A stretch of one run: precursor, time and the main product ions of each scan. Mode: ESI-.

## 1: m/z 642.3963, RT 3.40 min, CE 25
642.3961[100]  362.1554[78]  395.1531[14]  99.9248[12]
279.2329[12]  344.1453[2]  115.9198[2]  376.1353[2]

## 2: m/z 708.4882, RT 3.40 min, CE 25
708.4879[100]  379.1578[3]  429.1707[2]  177.1163[1]
99.9246[1]  177.1359[1]  116.9274[1]

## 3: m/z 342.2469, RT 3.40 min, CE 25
99.9246[100]  226.9106[72]  301.2354[47]  75.0080[44]
131.0948[31]

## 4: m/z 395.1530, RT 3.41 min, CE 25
395.1533[100]  115.9196[16]  174.9549[13]  190.9279[12]
327.2325[8]  363.1642[8]  146.9380[7]  226.8074[4]
116.9275[4]  377.1438[4]  301.2174[3]  283.2433[3]
226.8288[2]  242.9429[2]  255.2336[2]  158.8910[2]
79.1083[2]  162.0262[2]

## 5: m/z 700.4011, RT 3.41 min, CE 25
283.2642[100]  480.3089[99]  112.9846[67]  564.2606[65]
420.1862[54]  548.2900[52]  316.7930[44]  219.1018[40]

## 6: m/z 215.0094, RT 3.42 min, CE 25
215.0093[100]  215.1276[1]  214.9607[1]  215.0587[1]
215.0481[1]

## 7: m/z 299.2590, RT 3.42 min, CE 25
299.2588[100]  187.9411[4]  231.9311[2]  239.0400[1]
253.2537[1]  112.9847[1]  115.9196[1]

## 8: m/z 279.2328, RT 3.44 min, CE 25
279.2326[100]  279.1610[1]  279.1753[1]

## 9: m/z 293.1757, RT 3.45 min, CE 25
236.1049[100]  293.1780[72]  221.1541[71]  220.1462[18]
193.1593[8]  249.1854[3]

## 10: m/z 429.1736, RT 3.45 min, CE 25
115.9197[100]  429.1736[93]  99.9247[84]  116.9276[43]
425.1425[15]  411.1637[10]  100.9324[10]  255.2336[4]
239.0018[4]  164.0704[4]  301.2238[4]  165.0730[3]
252.0084[3]  220.9909[3]  172.9538[3]  99.0073[3]
142.9428[3]  153.8627[2]  104.0902[2]

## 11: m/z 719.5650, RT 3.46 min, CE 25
281.2484[100]  719.5664[41]  227.1040[11]  255.2325[10]
307.2644[9]  301.2141[7]  282.2534[5]  133.0242[4]
122.0336[4]

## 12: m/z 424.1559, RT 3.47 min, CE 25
379.1582[100]  115.9197[82]  99.9247[82]  144.9224[35]
116.9277[18]  100.9326[8]  226.7897[4]  393.1393[4]
301.2209[4]

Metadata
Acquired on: Thermo Q Exactive Plus Orbitrap
Study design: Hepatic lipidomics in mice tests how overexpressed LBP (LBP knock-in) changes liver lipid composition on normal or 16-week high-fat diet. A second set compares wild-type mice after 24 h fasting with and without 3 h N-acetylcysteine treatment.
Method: negative mode, reversed phase C18
Run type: pooled QC
Sample: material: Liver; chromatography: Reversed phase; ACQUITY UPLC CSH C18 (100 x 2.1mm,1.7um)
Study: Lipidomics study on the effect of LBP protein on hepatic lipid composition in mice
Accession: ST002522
